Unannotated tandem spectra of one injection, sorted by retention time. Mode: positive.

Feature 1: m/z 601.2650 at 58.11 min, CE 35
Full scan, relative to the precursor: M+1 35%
strong (>30%): 584.2158
medium (5-30%): 567.2904 566.2933 558.2903 556.2663 541.3758 540.1913 449.1595
weak (<5%): 574.1353 512.1835 448.1593 405.3357

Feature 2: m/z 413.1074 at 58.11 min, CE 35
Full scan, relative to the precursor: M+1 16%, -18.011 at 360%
strong (>30%): 395.2695 394.4266
medium (5-30%): 383.3632 377.2847 371.2206 369.4171 353.1794 349.3355 334.1671 305.1802 301.1359 295.1809 284.9725 281.1463 279.0445 269.0644 215.1748 189.1079

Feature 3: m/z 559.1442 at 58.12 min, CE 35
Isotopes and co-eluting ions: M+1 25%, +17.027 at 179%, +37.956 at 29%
strong (>30%): 542.3624 541.1881 524.1721 462.3771
medium (5-30%): 550.7840 550.0597 543.7230 519.0898 499.5871 486.2643 484.9224 444.9998 425.2933 353.0098 308.1061 287.1450 276.9183 213.1686

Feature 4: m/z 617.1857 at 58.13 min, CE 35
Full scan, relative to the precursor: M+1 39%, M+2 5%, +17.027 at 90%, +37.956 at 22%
strong (>30%): 599.3347
medium (5-30%): 598.6649 585.1941 581.1779 573.3239 557.3890 555.1860 527.3095 454.3332 453.5412 329.0992 317.2611 315.1968
weak (<5%): 588.8713 556.6263 452.3016 297.2745 291.2909

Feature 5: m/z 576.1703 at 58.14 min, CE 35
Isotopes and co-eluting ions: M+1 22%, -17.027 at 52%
strong (>30%): 559.0755 396.1306 394.9482
medium (5-30%): 568.1719 559.8950 557.8983 542.3822 530.6575 453.0861 256.3085
weak (<5%): 544.6581 540.8638 533.0381 496.5327 488.6931 408.3517 330.8566 284.3161

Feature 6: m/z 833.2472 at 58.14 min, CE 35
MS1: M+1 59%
strong (>30%): 519.0253 271.1123
medium (5-30%): 585.0875 517.2101 433.1063
weak (<5%): 815.0746 789.1861 567.2369 519.9628 355.1435 337.1841 317.1487 313.1888 302.0016 301.1005

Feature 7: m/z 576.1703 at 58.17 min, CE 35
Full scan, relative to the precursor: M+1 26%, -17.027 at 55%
strong (>30%): 559.3228 396.1774 395.2618
medium (5-30%): 568.7219 558.1721 541.2517 537.4115 532.9821 503.3981 496.5046 471.0602 456.4694 329.1789 256.0381
weak (<5%): 535.7448 510.9485 403.2504 271.1024

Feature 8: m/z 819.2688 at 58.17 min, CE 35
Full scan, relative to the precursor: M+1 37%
strong (>30%): 801.1006
medium (5-30%): 519.1404 271.1782
weak (<5%): 787.1725 786.2753 783.2238 571.2267

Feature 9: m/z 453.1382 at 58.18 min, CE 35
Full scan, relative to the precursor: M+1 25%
strong (>30%): 434.7975 291.0978 147.0212
medium (5-30%): 443.7061 435.4438 423.2527 422.1378 416.7098 407.0031 393.2819 351.1454 332.0112 308.9129 273.2288 271.0914 255.1354 231.2487 165.1378

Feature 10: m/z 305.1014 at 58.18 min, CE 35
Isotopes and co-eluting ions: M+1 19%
strong (>30%): 203.0204

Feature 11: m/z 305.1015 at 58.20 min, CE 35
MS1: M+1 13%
strong (>30%): 203.0257

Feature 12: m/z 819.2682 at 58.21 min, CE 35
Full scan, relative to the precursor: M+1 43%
strong (>30%): 801.2571
medium (5-30%): 519.1472 271.1534
weak (<5%): 787.2994 786.3409 783.2115 552.9374

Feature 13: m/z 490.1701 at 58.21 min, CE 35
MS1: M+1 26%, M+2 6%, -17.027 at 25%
strong (>30%): 473.2801 472.2911 409.3187
medium (5-30%): 473.9092 463.5519 459.7369 454.2614 444.9186 444.2675 435.8911 400.3376 385.8229 364.3570 342.2817 332.1060 288.3398 263.2661 177.1589

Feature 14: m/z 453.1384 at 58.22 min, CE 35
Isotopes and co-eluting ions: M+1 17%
strong (>30%): 435.1935 291.1666 146.9935
medium (5-30%): 434.0679 422.3579 417.1358 409.2386 407.8019 393.3140 365.1428 350.9909 333.1870 309.2143 288.9326 273.1346 271.1788 255.1606 164.9684

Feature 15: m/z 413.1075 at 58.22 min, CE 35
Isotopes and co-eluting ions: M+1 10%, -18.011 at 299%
strong (>30%): 395.2376 394.3732
medium (5-30%): 398.1148 385.2176 371.3881 368.0294 354.2267 353.3560 327.1658 325.3224 318.1923 301.2311 241.1903 238.0777 236.0979 189.1118 135.1219 128.9198

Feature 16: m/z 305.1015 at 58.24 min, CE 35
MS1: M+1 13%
strong (>30%): 202.9995

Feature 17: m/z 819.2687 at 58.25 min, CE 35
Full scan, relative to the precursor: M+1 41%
strong (>30%): 801.0969
medium (5-30%): 519.1313 271.1149
weak (<5%): 787.3633

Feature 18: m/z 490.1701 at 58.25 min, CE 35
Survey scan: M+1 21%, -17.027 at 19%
strong (>30%): 473.2870 472.1652
medium (5-30%): 471.4506 459.3908 455.2671 454.2888 452.9848 444.3233 440.3474 429.2926 402.1710 356.3585 353.0112 326.1646 270.9152 229.1238 208.0921 177.0911

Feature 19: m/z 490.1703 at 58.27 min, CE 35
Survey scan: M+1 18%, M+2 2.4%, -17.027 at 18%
strong (>30%): 473.1327 472.1324
medium (5-30%): 464.6558 454.4234 449.8158 410.3123 390.2136 370.0606 369.2463 339.0631 328.2043 316.1468 313.0981 271.1782 270.2329 255.9296 198.0544 147.1147

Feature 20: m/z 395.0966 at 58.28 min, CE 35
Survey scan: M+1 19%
strong (>30%): 147.0453
medium (5-30%): 377.1261 291.1807
weak (<5%): 231.0644 164.9701 127.0107 119.0620

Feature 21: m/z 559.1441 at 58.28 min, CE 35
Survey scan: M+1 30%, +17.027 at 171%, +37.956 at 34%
strong (>30%): 541.3914 540.7438 520.1623 477.3947 395.0387
medium (5-30%): 532.4183 513.0557 500.1614 496.0897 491.2014 447.4210 427.3522 426.4940 420.9650 352.3069 308.8715 282.7385 185.2036

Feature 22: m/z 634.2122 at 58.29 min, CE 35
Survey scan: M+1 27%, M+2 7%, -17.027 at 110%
strong (>30%): 616.2552 615.4409 602.2830
medium (5-30%): 624.7570 617.0313 601.4678 598.1968 590.0204 558.7542 552.9909 542.7156 509.2473 508.2075 501.4059 487.1335 453.2593 451.3563 409.3166

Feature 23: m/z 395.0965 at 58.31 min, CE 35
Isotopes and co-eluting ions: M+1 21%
strong (>30%): 146.9496
medium (5-30%): 377.0974 291.1848 230.9855
weak (<5%): 164.9690 127.0188 118.9174

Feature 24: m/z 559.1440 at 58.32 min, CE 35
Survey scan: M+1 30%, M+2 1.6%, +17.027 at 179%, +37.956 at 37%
strong (>30%): 541.2959 540.3986 515.3017 499.1940 492.5347 395.0921 385.3422
medium (5-30%): 542.8968 532.2877 511.9749 483.2598 477.2869 469.0558 440.9563 397.4121 358.6595 352.1198 337.0630

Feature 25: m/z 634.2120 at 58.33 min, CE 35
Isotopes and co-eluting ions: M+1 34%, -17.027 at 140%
strong (>30%): 616.3417 453.0342
medium (5-30%): 617.2550 606.3238 602.3259 598.2877 568.1184 564.9383 509.0936 503.4026 452.1260 437.1785 377.4443 327.2495 291.1138 289.0938 270.7645 219.2240

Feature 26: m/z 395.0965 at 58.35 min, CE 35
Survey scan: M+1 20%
strong (>30%): 146.9056
medium (5-30%): 377.1018 291.1140 231.0395
weak (<5%): 165.0680 126.9844 118.9575

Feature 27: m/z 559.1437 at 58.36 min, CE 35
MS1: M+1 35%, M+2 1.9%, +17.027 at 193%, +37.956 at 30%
strong (>30%): 550.1396 541.2740 540.6002 477.2717 468.4432 297.0210
medium (5-30%): 531.4769 515.1218 513.1625 422.0883 390.4066 389.4387 373.4586 359.2082 356.2675 271.2604 255.2808 181.0061

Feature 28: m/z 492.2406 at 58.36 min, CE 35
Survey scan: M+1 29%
strong (>30%): 474.1568
medium (5-30%): 456.2079 403.0659 387.2984 385.2088 353.2745 310.1025 271.1666 270.0356 255.2427 221.1355 202.0014 149.0183
weak (<5%): 418.1731 376.2274 329.0668 217.2077 170.0715

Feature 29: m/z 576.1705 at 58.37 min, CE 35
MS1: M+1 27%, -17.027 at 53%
strong (>30%): 395.2015
medium (5-30%): 558.1694 358.9841 255.1527
weak (<5%): 558.9202 557.1568 441.4354 433.2786

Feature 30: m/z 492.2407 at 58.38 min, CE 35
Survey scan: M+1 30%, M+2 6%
strong (>30%): 474.1524
medium (5-30%): 456.2027 403.1134 387.2133 385.1001 376.1497 353.2264 310.0827 270.0431 220.9958 202.0585 149.0193
weak (<5%): 329.1896 287.2134 271.1936 258.0437 255.2234 217.1447

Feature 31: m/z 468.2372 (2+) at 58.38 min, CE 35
strong (>30%): 450.3982 386.6779
medium (5-30%): 741.7847 519.2844 451.3769 425.4037 424.3167 422.4406 408.9515 407.6375 337.2390 333.2286 326.2580 313.0645 311.2429 293.2290 262.0717 249.9884

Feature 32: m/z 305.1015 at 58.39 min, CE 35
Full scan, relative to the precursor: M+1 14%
strong (>30%): 203.9814 203.0241

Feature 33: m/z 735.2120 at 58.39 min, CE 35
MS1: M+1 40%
strong (>30%): 519.0782 271.0787
medium (5-30%): 649.0759
weak (<5%): 717.1309 487.2156 475.1835 433.1262

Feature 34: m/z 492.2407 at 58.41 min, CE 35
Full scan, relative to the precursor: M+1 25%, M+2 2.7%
strong (>30%): 474.1769
medium (5-30%): 456.2668 403.0644 387.2240 385.1761 376.1598 353.2989 310.1612 270.0273 255.2410 221.0824 201.9782 149.0135
weak (<5%): 418.1512 287.1468 271.1742 217.1689 183.0675

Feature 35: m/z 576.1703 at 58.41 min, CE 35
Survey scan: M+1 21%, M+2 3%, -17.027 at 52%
strong (>30%): 395.0322
medium (5-30%): 558.4554
weak (<5%): 557.8148 557.1378 541.0394 359.1068 255.1348 165.0119

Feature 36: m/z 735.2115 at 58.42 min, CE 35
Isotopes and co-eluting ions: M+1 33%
strong (>30%): 519.0740 271.0912
medium (5-30%): 649.0110
weak (<5%): 487.1400 475.2220 433.0501 313.1737

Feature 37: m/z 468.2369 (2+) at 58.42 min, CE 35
strong (>30%): 450.2912
medium (5-30%): 773.7509 651.2222 577.4622 458.6171 452.2268 440.3871 436.2151 432.4921 424.3374 423.6385 422.0214 401.1493 386.8356 361.8802 310.8549 308.7129 301.4180

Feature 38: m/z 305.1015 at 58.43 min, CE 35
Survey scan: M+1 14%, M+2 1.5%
strong (>30%): 204.0164 203.0518

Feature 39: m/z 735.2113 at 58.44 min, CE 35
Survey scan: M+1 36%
strong (>30%): 519.1742 270.9907
medium (5-30%): 649.0642
weak (<5%): 487.2265 475.2037 433.0421

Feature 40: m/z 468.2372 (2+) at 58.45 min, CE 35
strong (>30%): 451.1471 450.1718
medium (5-30%): 459.7936 457.9070 440.0597 431.6216 428.8295 424.4071 422.1712 419.9177 414.8689 405.2019 387.5371 369.1995 308.2688 296.4488 292.1737 209.3526

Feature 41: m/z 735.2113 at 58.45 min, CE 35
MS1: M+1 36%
strong (>30%): 519.1160 271.0657
medium (5-30%): 649.1074 520.1683 487.1656 272.0883
weak (<5%): 717.1821 650.2114 475.1175 433.0652

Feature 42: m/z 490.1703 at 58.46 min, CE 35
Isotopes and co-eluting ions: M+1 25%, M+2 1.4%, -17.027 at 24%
strong (>30%): 473.1856
medium (5-30%): 474.4287 455.2455 447.2679 431.4175 429.2959 417.0407 411.7815 409.3318 408.1429 403.2642 391.3120 372.1285 369.9897 345.0365 327.0450 255.1616 173.1117

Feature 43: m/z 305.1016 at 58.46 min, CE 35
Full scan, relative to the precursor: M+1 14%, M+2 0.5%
strong (>30%): 204.0201 203.0080

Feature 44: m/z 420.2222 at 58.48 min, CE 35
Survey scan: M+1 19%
strong (>30%): 284.0129 248.8287 137.1017
medium (5-30%): 402.2029 374.9812 367.1288 344.9740 319.1512 299.2747 230.8783
weak (<5%): 406.1914 399.0096 384.1788 379.0493 357.2905 291.2528 153.9341 127.0939

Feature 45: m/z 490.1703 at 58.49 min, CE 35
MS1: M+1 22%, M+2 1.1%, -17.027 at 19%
strong (>30%): 473.1377
medium (5-30%): 474.3520 472.1553 463.3448 455.1172 447.1580 428.9333 409.1732 399.8723 385.1571 377.2375 347.1382 329.1581 277.0324 270.1204 257.0677 199.1561 190.9263

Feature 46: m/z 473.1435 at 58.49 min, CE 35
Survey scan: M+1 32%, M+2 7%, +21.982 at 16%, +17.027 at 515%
strong (>30%): 463.6508 455.5388 454.3621 445.3340 434.7780 431.4702 428.9458 387.4087 311.1155 283.3051 224.7505 169.1284
medium (5-30%): 446.4881 436.8065 427.2248 415.3442 325.1913 255.1643

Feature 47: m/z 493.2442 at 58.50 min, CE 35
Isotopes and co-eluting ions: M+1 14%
strong (>30%): 475.2238
medium (5-30%): 457.2886 404.2636 388.2009 386.2718 354.1361 311.1178 310.1044 271.0663 270.0858 222.1059 221.2106 149.0353
weak (<5%): 377.1082 353.3872 201.9799 170.0809 150.1473

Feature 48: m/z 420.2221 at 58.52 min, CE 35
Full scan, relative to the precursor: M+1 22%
strong (>30%): 284.0469 248.8587 137.0137
medium (5-30%): 402.2599 318.9403 286.1136 230.9785
weak (<5%): 411.3082 403.0464 401.2159 390.2053 375.0792 374.4360 368.1857 366.9949 291.2305 266.2560 153.8515

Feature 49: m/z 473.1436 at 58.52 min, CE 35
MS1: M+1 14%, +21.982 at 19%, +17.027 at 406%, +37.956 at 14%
strong (>30%): 456.2157 455.2884 411.3244
medium (5-30%): 429.3672 427.4033 424.7813 423.4341 398.3858 386.2998 369.7878 349.3871 341.2559 321.2128 299.1131 297.3127 295.2720 285.3410 267.3293

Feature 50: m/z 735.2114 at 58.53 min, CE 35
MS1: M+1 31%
strong (>30%): 521.0782 520.1127 273.0823 272.0269 271.0827
medium (5-30%): 651.0887 650.0940 519.1353
weak (<5%): 719.2248 718.3326 503.2161 489.1725 488.3142 487.3258 477.0552 435.0809 434.1927 433.1459

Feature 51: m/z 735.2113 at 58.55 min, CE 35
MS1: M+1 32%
strong (>30%): 521.1954 520.1586 273.0720 272.0421 271.0701
medium (5-30%): 651.1940 650.3386 519.0865 488.2593
weak (<5%): 719.0441 489.2805 487.2018 477.1876 476.0961 435.1784 434.1002 433.0419

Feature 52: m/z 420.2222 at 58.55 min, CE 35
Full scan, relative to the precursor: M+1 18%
strong (>30%): 284.0571 248.8983 136.9849
medium (5-30%): 402.0492 385.0255 366.9366 299.1112 248.2109 230.9342 154.0989
weak (<5%): 403.1305 376.1976 375.0969 319.1724 311.3448 226.9871 126.9453

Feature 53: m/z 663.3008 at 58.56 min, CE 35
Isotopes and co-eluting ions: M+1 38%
strong (>30%): 631.2208
medium (5-30%): 627.2557 613.1700 506.1246 491.9693 474.2779 448.2307
weak (<5%): 645.3024 603.2825 595.2147 587.2291 401.2696 271.1763

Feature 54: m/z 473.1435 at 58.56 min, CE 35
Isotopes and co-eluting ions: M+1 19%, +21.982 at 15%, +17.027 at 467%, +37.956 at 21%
strong (>30%): 455.3987 454.5515 440.6777 359.3485 283.2551
medium (5-30%): 457.1947 429.3711 426.4538 415.1040 401.8684 329.2619 325.3680 310.9582 307.9527 281.0591 239.1259 222.8374 213.0997

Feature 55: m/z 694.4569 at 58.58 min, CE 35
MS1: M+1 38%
strong (>30%): 676.0927 662.2302 469.1768 429.2189 424.9693 411.1190 385.1772 381.0076 366.9943 337.0983 322.9806 309.1485 292.9542 278.9734 265.1070
medium (5-30%): 442.3407 397.9406 310.2095

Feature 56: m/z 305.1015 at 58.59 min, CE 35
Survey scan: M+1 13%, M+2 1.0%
strong (>30%): 202.9995

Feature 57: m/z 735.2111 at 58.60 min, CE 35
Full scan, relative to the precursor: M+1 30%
strong (>30%): 521.0590 520.1335 273.0947 272.0665 271.0605
medium (5-30%): 651.0820 650.1518 519.1292
weak (<5%): 719.0803 489.3231 488.2000 487.1752 477.1689 476.1727 435.1869 434.0629 432.9758

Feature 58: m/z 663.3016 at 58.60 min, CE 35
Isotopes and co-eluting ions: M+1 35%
strong (>30%): 631.2520
medium (5-30%): 627.1436 613.1913 506.1127 492.0510 474.1403 448.2310
weak (<5%): 645.2397 603.2561 595.2171 587.2166 401.2389 271.0662

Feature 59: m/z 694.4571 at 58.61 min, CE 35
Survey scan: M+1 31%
strong (>30%): 676.3890 662.2759 469.0541 425.1011 381.0017 323.0672 292.9579 278.8775
medium (5-30%): 658.1489 486.3504 441.9975 410.9611 398.2224 385.0909 366.9290 354.3228 310.1194 297.1425

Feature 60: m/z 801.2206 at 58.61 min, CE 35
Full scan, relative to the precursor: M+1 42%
strong (>30%): 301.0886
medium (5-30%): 286.0975 270.9898

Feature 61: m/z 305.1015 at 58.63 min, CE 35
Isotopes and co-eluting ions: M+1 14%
strong (>30%): 202.9508

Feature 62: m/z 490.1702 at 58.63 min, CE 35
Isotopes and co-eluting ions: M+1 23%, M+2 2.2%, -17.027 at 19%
strong (>30%): 473.1395 472.0465
medium (5-30%): 462.2052 455.2658 454.3897 446.2497 436.3893 415.2756 410.3085 398.0455 372.3091 344.7374 343.3851 341.1656 286.0444 271.2670 256.1691 149.0903

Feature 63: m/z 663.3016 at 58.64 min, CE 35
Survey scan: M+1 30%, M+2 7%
strong (>30%): 631.2010
medium (5-30%): 627.2687 613.1546 506.1696 492.0311 474.1519 448.2080
weak (<5%): 645.3408 603.2573 595.2672 587.1537 401.2197 271.1114

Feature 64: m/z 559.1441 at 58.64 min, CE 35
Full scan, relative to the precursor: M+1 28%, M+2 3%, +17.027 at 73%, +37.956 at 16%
strong (>30%): 550.7073 542.3364 541.5128 514.0048 501.2391 469.9229 440.4514 395.9988 394.6572 360.0007 327.1119 315.0390 311.1155 231.0504
medium (5-30%): 543.2342 516.1580 228.1963 212.2098

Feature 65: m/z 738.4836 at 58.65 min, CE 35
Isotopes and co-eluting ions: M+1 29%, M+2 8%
strong (>30%): 522.2435 521.0728 273.1558 272.0697 271.0130
medium (5-30%): 694.1807 652.1020 520.0966 519.1288 489.1092 469.0823 442.4727 424.9971 381.0016 354.1466 336.9529 274.1365
weak (<5%): 435.2022

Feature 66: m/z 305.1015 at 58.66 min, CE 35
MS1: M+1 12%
strong (>30%): 203.0004

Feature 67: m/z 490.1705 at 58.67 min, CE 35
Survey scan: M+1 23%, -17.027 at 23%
strong (>30%): 473.1913 472.2801
medium (5-30%): 481.2378 467.4932 462.3837 458.3140 454.3311 434.1082 420.7249 410.2750 376.2314 352.9696 343.2365 341.0937 276.2656 269.2830 252.0223 247.8492

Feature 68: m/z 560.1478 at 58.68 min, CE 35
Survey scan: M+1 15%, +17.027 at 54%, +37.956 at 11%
strong (>30%): 542.1982 396.0542 395.2311 230.9910
medium (5-30%): 543.3120 541.3509 531.7470 528.4020 527.2271 525.4381 519.8731 515.4084 484.6889 468.4744 431.0683 389.0881 282.8656 212.9104

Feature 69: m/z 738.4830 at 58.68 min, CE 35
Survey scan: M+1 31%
strong (>30%): 522.0509 521.1168 273.1182 272.0446 271.0045
medium (5-30%): 719.9598 651.9801 520.2371 519.0334 468.9551 425.0567 410.9722 398.2037 380.9210 367.0302 354.1287 336.9853 274.1721

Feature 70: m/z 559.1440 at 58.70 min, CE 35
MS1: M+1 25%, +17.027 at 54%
strong (>30%): 541.2562 394.9286
medium (5-30%): 523.3498 515.5751 497.3306 487.3953 376.6924 359.0143 353.0048 231.0432 229.1175
weak (<5%): 496.4808 462.3452 455.7592 362.2950 333.2711 237.1124 213.1019

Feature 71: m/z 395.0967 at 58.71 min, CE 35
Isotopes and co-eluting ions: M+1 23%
strong (>30%): 146.9452
medium (5-30%): 377.0598 291.0963 231.0200
weak (<5%): 165.0580 127.0273 119.0012

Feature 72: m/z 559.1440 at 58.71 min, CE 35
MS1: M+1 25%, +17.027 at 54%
strong (>30%): 542.3486 523.1526 493.9691 395.8080 395.0754 230.8475
medium (5-30%): 551.1456 543.3588 541.0676 523.9528 501.2402 496.3613 488.8049 433.0474 426.9775 305.1984 232.2925 207.1589

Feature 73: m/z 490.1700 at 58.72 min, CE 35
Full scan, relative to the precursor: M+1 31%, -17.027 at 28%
strong (>30%): 473.2941 472.2326
medium (5-30%): 461.4383 454.0807 445.2630 414.2316 358.7287 343.2762 341.0274 332.2935 326.1605 300.0598 269.2292 263.2004 258.0222 256.1732 252.2205 176.9628

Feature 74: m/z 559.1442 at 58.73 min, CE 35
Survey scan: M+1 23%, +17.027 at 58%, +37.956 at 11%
strong (>30%): 394.8808 231.0268
medium (5-30%): 543.3524 541.3812 540.0765 463.5281 455.3622 426.4843 376.7900 375.1902 358.8572 339.2529 311.3656 272.8482
weak (<5%): 523.2106 377.9206 219.1011 211.1565

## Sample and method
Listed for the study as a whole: Petroselinum crispum, blank sample
Acquired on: LTQ-FT (Thermo Fisher Scientific)
Sample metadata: tissue: shoot; organism: Petroselinum crispum; cultivar: Paramount; treatment: greenhouse grown
Title: LC-MS analysis of parsley
